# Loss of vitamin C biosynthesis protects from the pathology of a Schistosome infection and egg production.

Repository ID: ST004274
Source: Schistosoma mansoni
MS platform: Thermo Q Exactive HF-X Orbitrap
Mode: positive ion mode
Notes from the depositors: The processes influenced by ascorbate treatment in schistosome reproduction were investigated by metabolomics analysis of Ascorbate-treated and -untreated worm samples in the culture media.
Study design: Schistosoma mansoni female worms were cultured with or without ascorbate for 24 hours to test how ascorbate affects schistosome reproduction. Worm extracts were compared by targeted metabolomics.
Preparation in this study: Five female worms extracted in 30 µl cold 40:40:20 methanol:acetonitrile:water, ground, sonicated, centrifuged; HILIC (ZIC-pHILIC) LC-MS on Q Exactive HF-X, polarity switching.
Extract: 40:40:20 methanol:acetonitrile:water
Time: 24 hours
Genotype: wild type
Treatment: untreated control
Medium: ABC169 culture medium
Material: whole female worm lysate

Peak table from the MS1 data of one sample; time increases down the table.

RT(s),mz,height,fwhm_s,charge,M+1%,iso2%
148,136.112,2.0e5,15,-,-,-
148,89.071,1.9e5,10,-,-,-
148,84.064,1.7e5,15,-,-,-
148,376.259,1.3e5,15,-,-,-
149,223.032,3.2e5,19,-,-,-
149,108.080,2.5e5,9,-,-,-
149,313.142,1.9e5,8,-,-,-
150,118.094,8.6e5,29,-,-,-
150,770.603,4.3e5,14,-,-,-
150,208.169,3.7e5,25,-,-,-
150,792.551,3.2e5,11,-,-,-
150,199.180,3.1e5,26,-,-,-
150,438.377,2.8e5,15,-,-,-
150,725.530,2.5e5,16,-,-,-
150,195.137,2.4e5,24,-,-,-
150,763.593,2.4e5,15,-,-,-
150,199.107,2.3e5,18,-,-,-
150,719.576,1.8e5,9,-,-,-
150,111.080,1.8e5,11,-,-,-
151,230.139,2.0e6,25,1,11,-
151,130.086,1.4e6,19,-,-,-
151,118.078,9.3e5,11,-,-,-
151,706.535,7.3e5,20,-,-,-
151,346.330,6.9e5,32,-,-,-
151,735.571,6.7e5,22,-,-,-
151,772.618,5.7e5,22,-,-,-
151,354.284,4.1e5,29,-,-,-
151,101.059,2.3e5,20,-,-,-
151,125.071,2.2e5,17,-,-,-
152,838.629,1.5e6,22,-,-,-
152,123.057,9.4e5,8,-,-,-
152,158.153,4.2e5,9,-,-,-
152,768.588,4.0e5,23,1,65,-
152,745.591,3.7e5,7,-,-,-
152,166.082,3.6e5,10,-,-,-
152,179.125,3.1e5,19,-,-,-
152,758.623,2.5e5,12,-,-,-
152,654.330,2.3e5,6,-,-,-
152,165.078,2.1e5,6,-,-,-
152,192.138,1.5e5,16,-,-,-
153,788.614,2.6e6,28,-,-,-
153,86.060,7.5e5,26,-,-,-
153,221.034,5.2e5,24,-,-,-
153,330.190,3.3e5,19,-,-,-
153,231.251,3.2e5,11,-,-,-
153,122.096,2.8e5,10,-,-,-
153,89.079,2.6e5,10,-,-,-
153,822.597,2.0e5,6,-,-,-
153,753.588,1.8e5,9,-,-,-
154,118.109,1.9e6,9,-,-,-
154,200.200,1.2e6,25,-,-,-
154,147.983,4.3e5,20,-,-,-
154,324.845,3.5e5,12,-,-,-
154,399.250,3.0e5,10,-,-,-
154,322.846,2.3e5,29,-,-,-
156,755.604,7.3e5,17,-,-,-
156,746.567,6.8e5,49,1,57,-
156,730.592,4.0e5,12,-,-,-
156,103.956,2.4e5,12,-,-,-
157,230.247,1.9e6,11,-,-,-
157,99.055,8.7e5,26,-,-,-
157,165.113,5.1e5,22,-,-,-
157,258.278,4.7e5,19,-,-,-
157,781.619,4.6e5,16,-,-,-
157,790.621,4.1e5,10,-,-,-
157,246.144,3.7e5,15,-,-,-
157,546.398,3.6e5,32,-,-,-
157,194.153,3.2e5,17,-,-,-
157,594.375,3.1e5,10,-,-,-
157,622.406,2.5e5,15,-,-,-
158,783.635,7.7e5,23,1,59,-
158,227.175,5.1e5,8,-,-,-
158,727.573,3.3e5,18,-,-,-
158,100.075,2.5e5,5,-,-,-
158,70.065,2.3e5,10,-,-,-
158,76.039,1.3e5,7,-,-,-
159,165.102,2.3e6,9,-,-,-
159,252.268,7.3e5,15,-,-,-
159,423.429,6.2e5,15,-,-,-
159,634.478,4.6e5,8,-,-,-
159,264.268,4.5e5,6,-,-,-
159,689.557,4.5e5,8,-,-,-
159,246.206,2.3e5,9,-,-,-
160,721.582,1.4e6,10,-,-,-
160,703.572,1.4e6,15,1,63,-
160,608.461,1.2e6,9,1,38,-
160,120.065,1.1e6,8,-,-,-
160,161.091,9.4e5,16,-,-,-
160,673.525,7.9e5,8,-,-,-
160,606.447,7.0e5,10,-,-,-
160,114.037,6.1e5,8,-,-,-
160,757.619,5.3e5,17,-,-,-
160,756.608,4.8e5,14,-,-,-
160,604.431,3.4e5,6,-,-,-
160,98.984,3.3e5,11,-,-,-
161,578.415,2.3e6,10,1,49,-
161,675.541,1.9e6,9,1,30,-
161,568.338,1.9e6,7,1,35,-
161,576.400,1.7e6,8,1,27,-
161,268.262,1.6e6,8,-,-,-
161,641.448,1.3e6,8,-,-,-
161,562.325,1.3e6,8,1,18,-
161,580.431,1.1e6,8,-,-,-
161,729.588,9.0e5,17,-,-,-
161,206.138,8.2e5,6,-,-,-
161,428.372,7.0e5,6,-,-,-
161,735.457,5.5e5,9,-,-,-
161,250.252,5.3e5,8,-,-,-
161,262.200,5.0e5,3,-,-,-
161,607.450,4.9e5,8,-,-,-
161,296.294,3.6e5,12,-,-,-
161,785.649,3.6e5,14,-,-,-
161,352.132,3.3e5,8,-,-,-
161,77.812,2.9e5,14,-,-,-
162,570.353,2.4e6,7,1,46,-
162,436.353,2.2e6,7,1,17,-
162,102.091,1.8e6,5,-,-,-
162,279.169,1.7e6,5,-,-,-
162,310.139,1.7e6,6,-,-,-
162,118.122,1.3e6,7,-,-,-
162,118.079,1.3e6,6,-,-,-
162,330.335,1.2e6,7,-,-,-
162,380.329,1.2e6,6,-,-,-
162,118.093,1.2e6,7,-,-,-
162,245.185,1.2e6,5,-,-,-
162,97.039,1.1e6,5,-,-,-
162,538.421,1.0e6,7,-,-,-
162,285.289,9.7e5,7,-,-,-
162,408.322,9.2e5,5,-,-,-
162,225.388,9.1e5,8,-,-,-
162,124.052,8.7e5,6,-,-,-
162,371.326,8.4e5,8,-,-,-
162,272.294,7.1e5,5,-,-,-
162,254.247,6.8e5,6,-,-,-
162,226.179,6.6e5,7,-,-,-
162,146.117,6.6e5,9,-,-,-
162,286.273,6.0e5,8,-,-,-
162,301.284,4.9e5,6,-,-,-
162,279.090,4.8e5,9,-,-,-
162,96.044,4.1e5,7,-,-,-
162,300.470,4.0e5,20,-,-,-
162,377.202,3.5e5,7,-,-,-
162,1045.717,3.4e5,6,-,-,-
162,504.343,3.0e5,9,-,-,-
162,599.388,2.8e5,14,-,-,-
162,426.356,2.7e5,7,-,-,-
162,77.868,2.4e5,28,-,-,-
163,1019.701,2.3e6,6,1,61,-
163,118.062,2.3e6,7,-,-,-
163,240.231,1.8e6,6,-,-,-
163,506.359,1.7e6,7,1,34,-
163,360.361,1.6e6,6,-,-,-
163,80.049,1.6e6,6,-,-,-
163,298.346,1.5e6,6,1,22,-
163,991.671,1.2e6,5,-,-,-
163,538.384,1.2e6,7,1,27,-
163,147.076,1.0e6,10,-,-,-
163,536.369,9.8e5,6,-,-,-
163,125.071,9.8e5,6,-,-,-
163,434.337,9.5e5,7,-,-,-
163,91.054,8.0e5,15,-,-,-
163,309.126,7.8e5,5,-,-,-
163,361.365,7.7e5,7,-,-,-
163,245.095,7.7e5,3,-,-,-
163,119.060,5.7e5,6,-,-,-
163,479.323,5.1e5,10,-,-,-
163,124.083,5.0e5,5,-,-,-
163,368.094,4.0e5,8,-,-,-
163,144.065,3.9e5,5,-,-,-
163,136.075,3.2e5,11,-,-,-
163,360.200,3.1e5,6,-,-,-
163,148.097,2.1e5,11,-,-,-
163,263.142,2.0e5,18,-,-,-
163,77.880,1.8e5,35,-,-,-
165,546.353,2.4e6,9,1,53,-
165,518.320,1.8e6,8,1,27,-
165,468.307,1.7e6,7,1,18,-
165,341.304,1.5e6,9,1,27,-
165,188.128,1.4e6,7,-,-,-
165,627.533,1.2e6,6,1,52,-
165,480.307,1.1e6,5,1,25,-
165,452.311,1.1e6,5,-,-,-
165,534.294,8.8e5,7,-,-,-
165,494.360,8.6e5,5,-,-,-
165,444.367,7.5e5,5,-,-,-
165,613.417,7.1e5,8,-,-,-
165,506.322,5.4e5,5,-,-,-
165,460.278,4.1e5,8,-,-,-
165,528.306,4.1e5,5,-,-,-
165,536.334,4.0e5,6,-,-,-
165,424.281,3.9e5,7,-,-,-
165,542.322,3.8e5,6,-,-,-
166,298.095,1.8e6,7,1,15,-
166,478.320,9.8e5,14,-,-,-
166,136.061,8.8e5,12,-,-,-
166,504.305,5.9e5,6,-,-,-
166,94.065,5.7e5,8,-,-,-
166,468.344,4.8e5,5,-,-,-
166,176.127,4.2e5,11,-,-,-
166,367.160,4.2e5,10,-,-,-
166,218.175,2.6e5,16,-,-,-
166,440.312,2.1e5,10,-,-,-
167,840.573,1.1e6,6,1,53,-
167,838.557,6.9e5,7,1,49,-
167,812.541,5.1e5,7,1,79,-
167,836.540,4.9e5,7,1,58,-
168,353.115,5.9e5,6,-,-,-
168,219.133,5.5e5,33,-,-,-
168,118.425,4.0e5,12,-,-,-
168,229.154,2.2e5,17,-,-,-
168,213.123,1.5e5,11,-,-,-
169,110.071,6.3e5,7,-,-,-
169,236.115,5.6e5,10,-,-,-
169,235.111,5.4e5,10,-,-,-
169,772.619,2.6e5,11,-,-,-
169,781.553,1.7e5,6,-,-,-
170,122.081,9.9e5,20,-,-,-
170,104.070,9.9e5,37,-,-,-
170,171.112,7.6e5,14,-,-,-
170,305.123,7.3e5,10,-,-,-
170,128.070,2.6e5,15,-,-,-
170,175.107,2.2e5,11,-,-,-
170,160.133,1.9e5,27,-,-,-
170,295.103,1.4e5,10,-,-,-
171,189.123,5.4e5,19,-,-,-
172,273.120,6.7e5,6,-,-,-
172,117.102,6.2e5,5,-,-,-
172,352.196,6.0e5,9,-,-,-
172,233.149,3.6e5,18,-,-,-
172,209.091,3.0e5,10,-,-,-
172,157.045,2.5e5,18,-,-,-
172,215.138,1.8e5,19,-,-,-
174,167.092,7.0e5,6,-,-,-
174,250.050,6.9e5,39,-,-,-
174,111.055,3.1e5,26,-,-,-
174,458.346,1.8e5,11,-,-,-
175,300.472,2.0e5,11,-,-,-
175,158.154,1.6e5,7,-,-,-
175,172.152,1.6e5,7,-,-,-
176,83.061,4.6e5,9,-,-,-
176,226.118,3.1e5,16,-,-,-
176,149.023,2.9e5,36,-,-,-
176,124.039,2.1e5,17,-,-,-
177,109.101,1.6e5,10,-,-,-
178,721.581,2.8e5,6,-,-,-
178,785.585,2.6e5,6,-,-,-
178,783.635,2.5e5,22,-,-,-
178,404.204,1.7e5,10,-,-,-
178,654.330,1.4e5,8,-,-,-
179,150.054,8.3e5,25,-,-,-
179,162.112,6.3e5,12,-,-,-
179,787.601,5.7e5,8,-,-,-
179,858.597,2.3e5,12,-,-,-
179,136.021,1.8e5,19,-,-,-
179,159.112,1.8e5,7,-,-,-
179,804.550,1.4e5,11,-,-,-
180,168.065,1.4e6,20,-,-,-
180,95.060,1.2e6,22,-,-,-
180,90.091,5.7e5,27,-,-,-
180,117.749,5.6e5,19,-,-,-
180,268.103,4.9e5,18,-,-,-
180,81.988,4.2e5,10,-,-,-
180,158.039,4.1e5,8,-,-,-
180,100.112,2.5e5,7,-,-,-
180,285.133,2.5e5,34,-,-,-
180,746.566,2.1e5,6,-,-,-
180,249.180,1.6e5,11,-,-,-
180,572.368,1.3e5,5,-,-,-
182,344.159,1.9e5,31,-,-,-
183,118.078,1.6e6,7,-,-,-
183,119.083,1.2e6,25,-,-,-
183,150.112,1.1e6,24,-,-,-
183,360.361,7.6e5,8,-,-,-
183,220.117,6.6e5,34,-,-,-
183,205.118,2.9e5,25,-,-,-
183,102.055,2.3e5,6,-,-,-
183,316.319,1.6e5,6,-,-,-
184,214.252,1.5e6,8,-,-,-
184,118.076,1.1e6,15,-,-,-
184,234.076,7.9e5,12,-,-,-
184,112.086,6.9e5,11,-,-,-
184,273.120,5.3e5,6,-,-,-
184,116.107,4.1e5,9,-,-,-
184,354.284,2.5e5,12,-,-,-
184,258.150,2.5e5,9,-,-,-
184,184.073,2.0e5,11,-,-,-
184,208.169,1.8e5,30,-,-,-
184,221.034,1.8e5,6,-,-,-
184,396.402,1.6e5,14,-,-,-
187,118.083,2.1e6,5,-,-,-
187,836.613,7.4e5,22,-,-,-
187,789.617,6.5e5,10,-,-,-
187,502.372,3.1e5,14,-,-,-
187,119.113,2.9e5,35,-,-,-
187,72.081,2.2e5,30,-,-,-
187,172.152,1.8e5,9,-,-,-
187,77.880,1.5e5,28,-,-,-
187,215.256,1.5e5,12,-,-,-
188,806.567,1.2e6,15,-,-,-
188,786.597,9.1e5,15,-,-,-
188,213.098,8.7e5,43,-,-,-
188,438.296,8.0e5,14,-,-,-
188,758.567,6.3e5,12,-,-,-
188,735.570,2.3e5,7,-,-,-
188,213.123,2.0e5,7,-,-,-
188,724.526,1.5e5,16,-,-,-
190,808.582,1.4e6,14,1,52,-
190,811.602,1.2e6,14,-,-,-
190,598.267,4.1e5,12,-,-,-
190,284.294,2.5e5,25,-,-,-
190,399.026,1.6e5,14,-,-,-
191,482.322,8.9e5,10,-,-,-
191,118.097,8.6e5,15,-,-,-
191,169.133,2.9e5,16,-,-,-
191,116.107,2.7e5,18,-,-,-
191,263.095,2.3e5,16,-,-,-
191,414.999,2.1e5,20,-,-,-
191,423.181,1.8e5,15,-,-,-
191,458.346,1.7e5,14,-,-,-
191,97.076,1.7e5,14,-,-,-
192,88.075,2.6e6,17,-,-,-
192,118.076,9.5e5,9,-,-,-
192,497.341,8.3e5,10,-,-,-
192,212.102,6.4e5,14,-,-,-
192,784.581,6.0e5,17,-,-,-
192,787.601,4.5e5,14,-,-,-
192,762.588,3.2e5,8,-,-,-
192,124.039,3.1e5,14,-,-,-
192,117.734,2.3e5,17,-,-,-
192,118.440,2.3e5,41,-,-,-
192,746.568,2.0e5,11,-,-,-
192,551.387,1.9e5,6,-,-,-
193,118.078,1.7e6,7,-,-,-
193,118.093,1.7e6,15,3,26,-
193,118.095,1.3e6,9,-,-,-
193,270.314,6.1e5,12,-,-,-
193,273.297,5.5e5,16,-,-,-
193,120.093,4.6e5,9,-,-,-
193,225.388,4.4e5,10,-,-,-
193,117.749,3.7e5,10,-,-,-
193,229.154,2.7e5,12,-,-,-
193,100.112,2.0e5,16,-,-,-
193,298.309,1.6e5,15,-,-,-
193,236.162,1.6e5,14,-,-,-
193,347.334,1.5e5,15,-,-,-
193,283.281,1.4e5,8,-,-,-
193,813.612,1.4e5,12,-,-,-
194,187.224,3.4e5,15,-,-,-
194,346.309,1.9e5,17,-,-,-
194,339.288,1.6e5,9,-,-,-
194,361.365,1.2e5,9,-,-,-
195,130.049,2.1e5,15,-,-,-
195,510.353,1.8e5,10,-,-,-
195,114.055,1.3e5,15,-,-,-
195,654.329,1.2e5,10,-,-,-
196,120.090,1.9e6,18,-,-,-
196,639.288,1.0e6,8,1,33,-
196,329.173,9.1e5,19,1,20,-
196,302.304,8.3e5,14,1,30,-
196,114.066,7.9e5,16,-,-,-
196,346.330,6.3e5,15,-,-,-
196,195.076,6.0e5,10,-,-,-
196,231.169,5.8e5,12,-,-,-
196,125.070,5.7e5,17,-,-,-
196,354.078,5.3e5,11,-,-,-
196,565.311,4.3e5,7,-,-,-
196,313.272,3.1e5,9,-,-,-
196,276.134,3.0e5,14,-,-,-
196,262.200,2.5e5,19,-,-,-
196,312.361,2.3e5,8,-,-,-
196,316.320,2.2e5,9,-,-,-
196,361.273,2.2e5,12,-,-,-
196,100.075,1.8e5,16,-,-,-
196,638.305,1.6e5,16,-,-,-
196,860.613,1.4e5,5,-,-,-
196,335.073,1.4e5,8,-,-,-
196,288.191,1.4e5,7,-,-,-
196,554.439,1.0e5,9,-,-,-
197,186.221,2.1e6,11,-,-,-
197,221.169,9.3e5,13,2,39,-
197,526.312,3.7e5,11,-,-,-
197,123.116,3.5e5,21,-,-,-
197,98.984,2.8e5,11,-,-,-
197,117.734,2.1e5,15,-,-,-
197,256.299,1.9e5,8,-,-,-
197,269.106,1.5e5,8,-,-,-
197,663.450,1.5e5,9,-,-,-
197,101.071,1.3e5,6,-,-,-
197,202.175,1.0e5,6,-,-,-
199,188.070,1.3e6,17,1,16,-
199,623.314,1.3e6,13,1,30,-
199,247.166,1.2e6,16,-,-,-
199,833.585,2.1e5,11,-,-,-
199,108.057,1.7e5,8,-,-,-
199,354.284,1.6e5,14,-,-,-
200,74.097,4.8e5,6,-,-,-
200,587.353,3.7e5,8,-,-,-
200,195.087,2.5e5,27,-,-,-
200,104.992,2.1e5,18,-,-,-
202,118.079,1.1e6,13,-,-,-
